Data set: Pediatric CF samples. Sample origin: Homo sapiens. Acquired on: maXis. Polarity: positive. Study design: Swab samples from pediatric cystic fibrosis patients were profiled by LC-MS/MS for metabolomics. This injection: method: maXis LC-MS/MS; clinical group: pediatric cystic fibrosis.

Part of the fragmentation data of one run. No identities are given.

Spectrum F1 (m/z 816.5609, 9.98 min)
117.0909 59
175.1328 63
302.2062 67
389.2506 59
447.2960 58
813.6341 96
814.0760 55
814.5682 53
814.6340 100
816.5629 53

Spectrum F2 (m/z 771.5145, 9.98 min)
184.0721 34
200.1205 31
367.0663 26
535.2534 34
581.3184 26
609.3297 28
683.3965 28
769.5502 36
769.6030 83
771.5073 100

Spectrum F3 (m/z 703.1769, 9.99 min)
117.0902 92
175.1328 100
184.0723 99
233.1720 85
291.2145 41
447.2926 72
505.3339 48
563.3734 49
621.4140 39
679.4568 41

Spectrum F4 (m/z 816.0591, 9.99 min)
117.0905 37
175.1340 29
186.1259 26
233.1727 24
447.2915 28
505.3328 24
621.4208 21
813.5858 26
813.6392 46
816.0570 100

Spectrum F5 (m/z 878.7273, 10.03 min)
117.0889 19
133.0855 21
283.9947 15
305.9744 13
309.2783 100
533.3820 24
534.3813 18
806.5751 11
875.6720 13
878.7254 44

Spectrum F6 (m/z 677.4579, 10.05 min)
337.1040 30
365.1355 66
366.1491 13
375.2127 9
421.2129 18
491.3667 12
505.3519 24
674.5237 17
675.4777 12
677.4638 100

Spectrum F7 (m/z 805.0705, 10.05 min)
117.0901 100
157.1215 60
175.1318 89
233.1714 82
283.2613 63
291.2188 61
563.3747 52
801.5557 40
801.6021 41
803.2220 39

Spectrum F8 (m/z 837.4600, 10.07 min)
233.1726 11
309.2772 74
310.2794 27
311.2965 13
312.2991 11
780.5471 11
834.6951 21
835.4714 27
835.5781 18
837.4627 100

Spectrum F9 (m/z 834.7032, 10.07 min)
117.0920 10
175.1328 16
309.2752 100
310.2800 27
311.2919 22
423.0867 9
491.3658 13
549.4265 19
832.6176 13
834.7046 33

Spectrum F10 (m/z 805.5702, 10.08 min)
117.0899 42
157.1227 43
175.1324 47
283.2609 100
415.0824 38
471.1488 32
527.2130 49
583.2720 39
621.4205 28
714.4084 32

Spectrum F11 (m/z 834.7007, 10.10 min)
117.0911 13
175.1306 12
309.2776 100
310.2847 25
311.2943 16
481.2060 14
537.2636 35
639.3386 52
781.3907 20
834.6981 39

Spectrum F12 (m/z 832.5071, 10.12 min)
309.2798 100
351.0671 15
367.0295 21
435.1919 20
453.1480 14
481.2043 29
537.2672 95
538.2722 30
639.3376 64
640.3372 29

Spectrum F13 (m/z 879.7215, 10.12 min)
177.1162 6
305.9798 7
309.2788 66
310.2782 9
451.3541 100
452.3586 43
469.3645 72
470.3730 16
877.5942 10
877.6738 11

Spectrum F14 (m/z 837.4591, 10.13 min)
117.0890 4
175.1325 3
309.2797 19
310.2805 8
311.2866 3
781.3887 9
782.4000 3
834.4761 3
835.4827 24
837.4590 100

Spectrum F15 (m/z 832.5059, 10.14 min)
295.0071 14
309.2776 100
310.2803 14
367.0285 16
407.1307 22
481.1985 18
537.2703 67
538.2714 18
639.3376 62
640.3327 16

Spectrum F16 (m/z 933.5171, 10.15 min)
449.0637 12
456.3253 9
467.0809 13
487.3514 9
523.1376 9
930.7138 9
931.5720 8
931.6408 14
931.6962 12
933.5135 100

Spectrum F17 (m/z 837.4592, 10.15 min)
175.1284 2
309.2762 12
310.2791 2
311.2850 3
781.3942 5
834.6983 2
835.4809 14
835.5556 2
835.7033 3
837.4590 100

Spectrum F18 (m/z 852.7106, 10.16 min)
117.0911 4
283.2617 100
284.2669 31
421.3467 4
429.3684 6
781.5588 6
815.5543 6
849.6463 4
849.6896 4
852.7010 35

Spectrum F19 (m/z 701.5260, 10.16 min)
117.0907 70
157.1216 38
175.1315 89
186.1244 45
233.1725 100
389.2456 49
447.2960 33
505.3380 52
563.3735 37
679.4667 51

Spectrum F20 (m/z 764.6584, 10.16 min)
184.0732 33
260.2352 6
283.2611 100
284.2598 14
325.1979 7
327.2857 7
761.5175 6
761.6277 9
762.5628 8
764.6544 7

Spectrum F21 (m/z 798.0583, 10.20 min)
117.0905 48
175.1326 48
203.1227 32
229.1363 42
447.2964 28
618.5798 28
621.4085 31
795.5754 65
795.6329 100
798.0469 33

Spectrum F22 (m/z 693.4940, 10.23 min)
211.1487 7
227.1240 12
267.1508 6
269.2208 6
357.2698 6
387.2294 9
409.2154 27
533.3718 8
691.4816 17
693.4959 100

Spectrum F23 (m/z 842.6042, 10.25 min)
117.0904 53
175.1320 100
186.1252 55
215.1446 45
233.1734 83
291.2130 39
389.2526 39
839.6586 81
840.6531 63
842.5927 52

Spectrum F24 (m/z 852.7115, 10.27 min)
177.1111 10
283.2629 100
284.2667 24
781.5506 4
835.6958 4
849.5247 5
849.6264 4
849.6870 5
850.6273 4
852.7023 19

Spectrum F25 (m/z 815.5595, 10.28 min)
115.0728 11
175.1313 36
233.1704 16
389.2327 9
505.3334 12
541.2186 14
795.5479 14
813.0811 17
813.6364 100
815.5525 58

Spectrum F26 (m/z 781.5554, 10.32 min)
146.9804 23
184.0721 100
597.4858 44
598.4875 14
599.4893 11
621.4216 11
721.4776 35
722.4777 14
779.5662 12
781.5514 18

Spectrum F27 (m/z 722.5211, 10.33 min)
115.0770 15
117.0876 16
157.1208 25
175.1322 40
185.1132 16
283.2633 100
621.4101 13
720.5009 19
720.5472 27
720.6363 33

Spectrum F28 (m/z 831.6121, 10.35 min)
117.0903 29
175.1317 88
215.1537 28
233.1719 39
309.2804 55
337.1055 42
407.3062 25
517.3850 84
518.3852 23
829.6404 100

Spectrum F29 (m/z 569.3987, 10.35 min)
117.0920 100
145.0980 46
209.1134 55
233.1748 48
279.1957 67
317.1736 79
389.2469 58
447.2859 83
505.3285 79
563.3776 68

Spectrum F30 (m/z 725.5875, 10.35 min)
117.0913 11
189.1105 10
233.1775 15
283.2620 14
284.2613 11
445.2721 13
621.4117 13
679.4573 12
723.5195 12
725.5903 100

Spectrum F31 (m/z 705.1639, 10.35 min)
175.1327 38
184.0730 100
365.1371 42
371.2419 28
389.2587 24
448.2896 25
505.3417 31
621.4210 26
679.4626 35
703.5031 48

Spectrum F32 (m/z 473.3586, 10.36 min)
93.0671 8
111.0400 6
141.1233 6
145.1096 7
171.1353 8
178.9841 6
191.1068 15
205.0839 5
471.2421 5
473.3632 100

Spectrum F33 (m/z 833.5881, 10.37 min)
157.1202 37
175.1335 100
233.1744 82
291.2105 51
309.2266 43
309.2767 84
407.2985 35
517.3824 35
829.6240 34
833.5816 47

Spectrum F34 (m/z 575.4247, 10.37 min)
185.1512 10
261.1080 7
317.1720 16
319.1875 100
319.2888 6
320.1910 17
519.4031 6
572.0490 6
573.4014 10
575.4227 61

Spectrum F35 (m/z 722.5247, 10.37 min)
115.0765 16
117.0894 18
175.1325 21
283.2623 100
284.2640 17
291.2129 18
447.2904 22
719.5048 18
720.5355 39
720.6353 24

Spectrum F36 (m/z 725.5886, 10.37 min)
111.1168 11
283.2564 11
284.2651 19
292.2164 13
361.2701 10
408.2570 10
409.2693 11
447.3040 11
723.5549 12
725.5891 100

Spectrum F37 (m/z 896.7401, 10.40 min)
113.1303 6
117.0900 6
183.2144 6
283.2617 100
284.2650 14
327.2843 7
893.6930 8
894.6775 10
894.7404 6
896.7332 32

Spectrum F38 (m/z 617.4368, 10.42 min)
95.0829 7
236.1366 6
283.2585 7
311.2926 14
333.1615 25
334.1699 9
335.1856 15
365.1383 9
615.4115 18
617.4380 100

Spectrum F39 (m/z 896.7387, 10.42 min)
177.1076 7
183.2136 6
283.2626 100
284.2666 15
307.2628 6
315.2910 6
316.2990 6
893.5853 8
893.7390 7
896.7415 40

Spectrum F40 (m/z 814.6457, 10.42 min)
99.0808 10
233.1724 22
283.2579 10
284.2601 13
327.2059 10
503.3360 10
601.4885 11
678.6069 10
811.5753 10
814.6434 100

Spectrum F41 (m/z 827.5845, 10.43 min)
175.1299 79
233.1756 100
287.6829 45
319.2099 56
509.4037 47
668.6181 48
824.6932 98
825.1014 57
825.6830 50
827.5870 75

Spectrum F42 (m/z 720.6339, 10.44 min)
117.0888 31
175.1308 59
184.0724 42
233.1718 39
283.2606 100
284.2660 27
505.3289 26
679.4511 26
717.4872 25
720.6343 69

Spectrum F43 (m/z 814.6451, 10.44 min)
175.1357 11
184.0721 19
199.1678 19
233.1689 16
283.2616 18
679.5947 14
811.5756 11
812.5509 11
812.6029 20
814.6414 100

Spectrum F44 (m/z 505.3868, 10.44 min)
90.9765 8
110.1106 9
121.1021 10
131.0747 8
197.0186 7
211.1102 7
251.1515 7
397.8043 11
503.3622 13
505.3825 100

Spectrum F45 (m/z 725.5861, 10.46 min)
117.0892 13
157.1269 10
233.1713 13
284.2661 11
361.2688 10
389.2550 18
447.3019 11
505.3288 13
563.3793 15
725.5913 100

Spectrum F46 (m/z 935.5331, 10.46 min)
117.0911 6
131.0904 5
166.9348 6
209.1095 6
233.1686 7
621.4415 6
931.7006 7
932.6555 6
933.6573 8
935.5272 100

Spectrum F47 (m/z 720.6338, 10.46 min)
117.0906 17
175.1324 16
233.1731 21
283.2629 100
284.2660 13
389.2494 13
447.2914 12
679.4514 13
717.4936 12
720.6324 57

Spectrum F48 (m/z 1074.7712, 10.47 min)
99.0790 13
115.0739 13
117.0952 16
175.1309 31
215.1446 28
233.1761 21
1071.7837 39
1072.2905 22
1072.7982 15
1074.7777 100

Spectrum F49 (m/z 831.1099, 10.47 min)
117.0911 25
157.1227 27
175.1301 28
233.1741 36
291.2130 20
309.2768 100
407.2969 19
827.5778 58
828.5802 34
829.5770 60

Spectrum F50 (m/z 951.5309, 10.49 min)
309.2786 8
310.2864 10
555.4258 9
780.5547 8
948.0780 8
948.6893 9
948.7347 9
949.5404 16
949.6786 11
951.5280 100

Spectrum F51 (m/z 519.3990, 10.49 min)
110.1095 8
139.0773 9
169.1307 10
232.9056 7
233.1162 23
235.1293 100
236.1271 14
237.1495 7
253.1281 9
519.3970 20

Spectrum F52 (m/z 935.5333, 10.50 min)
230.1500 4
395.0299 15
413.0320 9
469.0862 7
525.1530 7
767.4180 7
931.6372 8
933.6339 4
933.7486 5
935.5328 100

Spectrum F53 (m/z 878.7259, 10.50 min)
189.1633 5
215.1776 5
233.1761 7
271.2704 7
309.2763 100
310.2776 22
844.5870 6
845.0831 16
875.7185 6
878.7177 25

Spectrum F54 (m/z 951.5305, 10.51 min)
519.3984 4
781.5394 4
885.5901 5
947.7156 9
948.6956 7
949.5165 8
949.5909 4
949.6469 5
949.7537 9
951.5283 100

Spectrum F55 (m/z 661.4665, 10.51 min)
167.0723 7
195.0962 8
227.1687 6
269.2501 9
283.2629 6
405.2207 14
406.2442 6
489.3512 28
659.4677 15
661.4605 100

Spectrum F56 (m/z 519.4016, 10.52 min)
172.1360 8
194.1208 8
217.1199 12
233.1137 14
234.1172 11
235.1264 100
236.1353 16
243.0929 10
517.3777 18
519.3989 25

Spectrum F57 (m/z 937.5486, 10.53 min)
283.2582 2
395.0221 2
396.0333 3
413.0345 2
470.0977 1
526.1602 1
767.4163 2
935.5314 31
935.7032 1
937.5472 100

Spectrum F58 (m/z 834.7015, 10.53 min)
108.0843 4
117.0906 4
233.1739 6
291.2625 4
309.2776 100
310.2810 20
311.2978 9
830.5593 4
832.6921 4
834.7076 18

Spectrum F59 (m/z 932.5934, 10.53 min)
393.0089 40
395.0238 100
411.0214 42
413.0365 83
467.0854 29
469.0973 73
525.1599 78
526.1530 37
581.2227 27
655.2991 44

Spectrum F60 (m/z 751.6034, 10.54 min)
146.9846 9
227.2005 18
311.2926 24
312.2958 13
365.1295 10
549.4915 14
749.5025 8
749.5479 8
749.5867 10
751.6044 100
